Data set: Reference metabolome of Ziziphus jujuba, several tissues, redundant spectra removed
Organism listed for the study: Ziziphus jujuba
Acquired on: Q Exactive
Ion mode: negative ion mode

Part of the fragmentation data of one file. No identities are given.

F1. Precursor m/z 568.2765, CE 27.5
61.9883 [100]

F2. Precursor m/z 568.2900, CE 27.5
61.9883 [100]
84.0092 [10]
115.9210 [5]
439.3217 [16]
483.3120 [24]
484.3137 [6]
568.2896 [81]

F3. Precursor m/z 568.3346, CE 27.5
61.9883 [100]

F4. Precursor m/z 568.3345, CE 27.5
61.9883 [100]

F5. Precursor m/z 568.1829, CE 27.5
61.9883 [100]

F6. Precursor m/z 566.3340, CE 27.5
61.9883 [100]

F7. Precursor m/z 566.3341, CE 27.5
61.9883 [100]
503.3372 [7]

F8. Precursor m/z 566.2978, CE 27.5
61.9883 [100]

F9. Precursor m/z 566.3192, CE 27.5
61.9883 [100]

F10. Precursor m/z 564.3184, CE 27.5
61.9883 [100]

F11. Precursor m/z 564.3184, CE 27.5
61.9883 [100]

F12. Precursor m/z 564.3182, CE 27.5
61.9883 [100]

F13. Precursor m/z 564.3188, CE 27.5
61.9883 [100]
471.3485 [5]
501.3223 [54]
502.3257 [11]

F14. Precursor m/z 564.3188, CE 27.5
61.9883 [100]

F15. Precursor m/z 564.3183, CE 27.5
61.9883 [100]
501.3222 [10]

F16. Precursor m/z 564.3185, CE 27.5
61.9883 [100]

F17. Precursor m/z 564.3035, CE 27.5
61.9883 [100]

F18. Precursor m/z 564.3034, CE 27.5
61.9883 [100]

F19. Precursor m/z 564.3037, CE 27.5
61.9883 [100]

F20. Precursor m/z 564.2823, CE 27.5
61.9883 [100]

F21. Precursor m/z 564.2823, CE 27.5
61.9883 [100]

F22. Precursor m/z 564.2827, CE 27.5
61.9883 [100]

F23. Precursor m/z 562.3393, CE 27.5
61.9883 [100]

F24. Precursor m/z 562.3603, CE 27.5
61.9883 [100]

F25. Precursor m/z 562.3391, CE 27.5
61.9883 [100]

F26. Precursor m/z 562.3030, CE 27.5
61.9884 [100]

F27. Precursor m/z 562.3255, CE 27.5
61.9883 [100]
193.0872 [4]

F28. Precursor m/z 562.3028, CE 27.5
61.9883 [100]

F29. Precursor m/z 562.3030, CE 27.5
61.9883 [100]

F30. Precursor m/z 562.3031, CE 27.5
61.9883 [100]

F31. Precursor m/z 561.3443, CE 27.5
59.0139 [17]
61.9883 [100]
485.3261 [4]
501.3216 [18]
502.3273 [5]

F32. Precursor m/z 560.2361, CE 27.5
59.0138 [5]
61.9883 [100]
151.0039 [5]
178.9988 [8]

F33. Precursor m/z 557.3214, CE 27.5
61.9883 [100]

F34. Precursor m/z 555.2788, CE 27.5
99.9260 [26]
100.9337 [3]
115.9210 [58]
116.9210 [3]
116.9289 [3]
555.2791 [100]

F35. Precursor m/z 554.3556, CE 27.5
61.9883 [100]

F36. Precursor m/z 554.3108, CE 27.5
61.9884 [100]
78.9592 [6]
80.9653 [35]
84.0092 [7]
94.9811 [9]
164.9868 [7]
225.0078 [11]
469.3329 [20]
470.3354 [6]
554.3116 [87]

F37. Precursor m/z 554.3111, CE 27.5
61.9883 [100]
84.0092 [5]
469.3321 [24]
470.3355 [6]
554.3106 [85]

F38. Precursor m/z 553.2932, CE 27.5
61.9883 [15]
367.2644 [14]
517.3168 [100]
518.3210 [17]

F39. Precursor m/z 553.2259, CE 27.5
61.9883 [6]
99.9260 [56]
100.9260 [4]
115.9210 [39]
116.9288 [6]
453.2983 [2]
553.2256 [100]

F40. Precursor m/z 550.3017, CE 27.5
61.9883 [100]

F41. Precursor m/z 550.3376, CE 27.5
61.9883 [100]

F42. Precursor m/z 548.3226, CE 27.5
61.9883 [100]

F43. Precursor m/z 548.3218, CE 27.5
61.9883 [100]

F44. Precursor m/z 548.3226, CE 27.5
61.9883 [100]

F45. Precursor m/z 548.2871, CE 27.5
61.9883 [100]

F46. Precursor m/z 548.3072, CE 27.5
61.9883 [100]

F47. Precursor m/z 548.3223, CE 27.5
61.9883 [100]

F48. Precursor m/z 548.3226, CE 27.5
61.9883 [100]

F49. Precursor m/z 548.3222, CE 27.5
61.9883 [100]

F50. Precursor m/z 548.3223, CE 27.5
59.0138 [7]
61.9883 [100]

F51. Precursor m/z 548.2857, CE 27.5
61.9883 [100]

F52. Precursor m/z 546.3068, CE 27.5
61.9883 [100]

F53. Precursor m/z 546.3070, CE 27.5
59.0138 [5]
61.9883 [100]

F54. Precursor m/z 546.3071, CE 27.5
61.9883 [100]

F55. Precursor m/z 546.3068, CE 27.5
61.9883 [100]

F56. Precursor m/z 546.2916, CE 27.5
61.9883 [100]

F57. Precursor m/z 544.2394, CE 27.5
61.9883 [100]

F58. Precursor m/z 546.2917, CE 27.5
59.0138 [10]
61.9883 [100]
136.0169 [5]
151.0403 [8]
343.1552 [18]

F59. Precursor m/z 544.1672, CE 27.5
61.9883 [100]

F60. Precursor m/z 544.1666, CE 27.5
61.9883 [100]

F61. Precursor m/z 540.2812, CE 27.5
61.9883 [100]

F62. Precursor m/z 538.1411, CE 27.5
59.0139 [6]
61.9883 [48]
71.0139 [4]
133.0298 [20]
135.0455 [12]
161.0246 [96]
162.0280 [5]
179.0350 [12]
475.1457 [100]
476.1488 [13]

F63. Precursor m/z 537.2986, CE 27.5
60.9931 [6]
379.3004 [5]
439.3217 [11]
501.3224 [100]
502.3256 [21]

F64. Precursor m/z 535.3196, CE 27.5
499.3428 [100]
500.3466 [22]

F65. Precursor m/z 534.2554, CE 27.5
61.9883 [100]

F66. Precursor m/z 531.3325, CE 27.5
59.0138 [1]
61.9883 [24]
531.3325 [100]

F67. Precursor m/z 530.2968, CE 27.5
61.9883 [100]

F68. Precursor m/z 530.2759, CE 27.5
61.9883 [100]
78.9592 [5]

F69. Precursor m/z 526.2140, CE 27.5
61.9883 [100]

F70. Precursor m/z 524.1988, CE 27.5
61.9883 [100]

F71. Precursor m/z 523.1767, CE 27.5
61.9883 [18]
78.9591 [76]
99.9259 [16]
115.9209 [27]
116.9287 [15]
179.8923 [39]
193.9079 [43]
194.9162 [21]
196.8951 [55]
523.1766 [100]

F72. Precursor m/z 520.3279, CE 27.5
61.9883 [100]

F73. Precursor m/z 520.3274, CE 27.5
61.9883 [100]
78.9591 [25]
152.9961 [53]
171.0064 [4]
433.2355 [13]
483.3116 [18]
484.3149 [28]
485.3259 [22]

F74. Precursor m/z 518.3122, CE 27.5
59.0138 [7]
61.9883 [100]
78.9591 [9]
152.9960 [12]

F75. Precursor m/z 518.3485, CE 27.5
61.9883 [100]
455.3531 [34]
456.3565 [7]

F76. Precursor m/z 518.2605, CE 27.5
61.9883 [100]

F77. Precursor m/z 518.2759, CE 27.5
59.0138 [12]
61.9883 [100]
78.9591 [40]
96.9698 [5]
152.9961 [70]
171.0067 [8]
431.2208 [17]

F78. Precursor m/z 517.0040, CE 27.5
59.0138 [67]
174.9926 [27]
201.0256 [10]
217.0031 [100]
218.0063 [4]
359.0146 [14]
374.9922 [60]
375.9951 [4]

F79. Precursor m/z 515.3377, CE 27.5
61.9882 [1]
70.9266 [1]
515.3375 [100]

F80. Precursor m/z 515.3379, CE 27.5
515.3378 [100]

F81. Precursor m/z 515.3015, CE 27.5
59.0138 [57]
60.9930 [4]
61.9882 [3]
427.3216 [12]
428.3239 [2]
453.3014 [3]
469.2931 [4]
471.3103 [13]
472.3152 [3]
515.3052 [100]

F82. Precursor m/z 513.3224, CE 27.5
60.9931 [8]
295.2069 [2]
363.2700 [3]
373.2906 [1]
391.3020 [7]
392.3039 [1]
419.2984 [3]
437.3068 [4]
453.3380 [1]
513.3271 [100]

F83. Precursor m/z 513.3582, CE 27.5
60.9931 [8]
295.2072 [1]
363.2707 [2]
391.3012 [6]
392.3045 [1]
409.3119 [1]
419.2991 [2]
437.3068 [4]
453.3399 [1]
513.3553 [100]

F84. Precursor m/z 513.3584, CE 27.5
453.3381 [4]
454.3412 [1]
513.3585 [100]

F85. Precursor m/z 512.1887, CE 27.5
61.9883 [100]

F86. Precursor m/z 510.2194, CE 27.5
61.9883 [100]

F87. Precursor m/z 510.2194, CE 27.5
61.9884 [100]

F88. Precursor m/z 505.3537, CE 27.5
59.0138 [19]
60.9931 [21]
61.9883 [32]
425.3428 [42]
443.3543 [100]
444.3577 [22]
475.3429 [31]
487.3432 [76]
488.3467 [18]
505.3604 [74]

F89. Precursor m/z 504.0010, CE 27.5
59.0138 [37]
61.9884 [100]
174.9927 [9]
204.0003 [7]
217.0032 [34]
218.0067 [10]
219.9777 [55]
360.0168 [10]
361.0137 [12]
361.9864 [30]

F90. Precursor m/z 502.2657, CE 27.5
61.9883 [100]

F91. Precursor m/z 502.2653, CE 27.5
61.9883 [100]

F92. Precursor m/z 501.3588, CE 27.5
355.2645 [1]
469.3333 [1]
501.3579 [100]

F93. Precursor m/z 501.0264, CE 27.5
59.0138 [74]
174.9926 [23]
201.0257 [31]
217.0031 [100]
359.0147 [69]
360.0169 [10]

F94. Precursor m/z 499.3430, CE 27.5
70.9185 [1]
499.3430 [100]

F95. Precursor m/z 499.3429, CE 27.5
499.3428 [100]

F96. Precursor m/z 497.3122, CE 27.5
59.0138 [100]
78.9591 [5]
245.0430 [5]

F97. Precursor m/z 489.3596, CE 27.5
59.0139 [2]
61.9883 [1]
371.2595 [1]
383.2969 [1]
409.3409 [1]
425.3414 [1]
429.3013 [1]
471.3397 [1]
489.3584 [100]

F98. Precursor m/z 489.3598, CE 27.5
57.0344 [1]
59.0138 [2]
61.9885 [1]
73.0298 [1]
427.3204 [1]
429.3384 [1]
489.3594 [100]

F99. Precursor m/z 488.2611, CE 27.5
61.9883 [100]

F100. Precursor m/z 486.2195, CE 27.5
61.9883 [100]

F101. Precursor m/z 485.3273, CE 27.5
69.4336 [2]
365.2860 [1]
395.2950 [1]
485.3272 [100]

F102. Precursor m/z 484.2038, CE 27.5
61.9883 [100]

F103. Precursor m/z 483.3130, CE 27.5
152.9961 [1]
245.0433 [1]
407.2591 [2]
423.2906 [26]
424.2942 [5]
439.3217 [29]
440.3253 [7]
483.3119 [100]

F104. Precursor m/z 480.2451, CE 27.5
61.9883 [100]

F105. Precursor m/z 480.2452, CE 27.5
61.9883 [100]

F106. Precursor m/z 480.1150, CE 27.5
61.9883 [100]

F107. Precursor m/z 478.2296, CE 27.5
61.9883 [100]

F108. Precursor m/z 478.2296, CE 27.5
61.9883 [100]

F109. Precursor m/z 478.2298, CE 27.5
61.9883 [100]

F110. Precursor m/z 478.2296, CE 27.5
61.9883 [100]

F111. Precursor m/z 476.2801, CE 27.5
78.9591 [38]
140.0122 [6]
152.9962 [4]
196.0382 [11]
279.2329 [100]
280.2364 [12]
476.2783 [43]

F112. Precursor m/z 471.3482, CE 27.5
407.3325 [3]
471.3470 [100]

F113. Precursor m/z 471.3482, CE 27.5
427.3587 [1]
471.3477 [100]

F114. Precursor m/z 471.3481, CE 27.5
471.3480 [100]

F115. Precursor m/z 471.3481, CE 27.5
393.2798 [1]
409.3117 [1]
471.3484 [100]

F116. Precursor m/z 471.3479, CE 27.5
471.3480 [100]

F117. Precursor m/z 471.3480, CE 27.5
471.3482 [100]

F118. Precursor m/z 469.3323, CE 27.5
469.3323 [100]
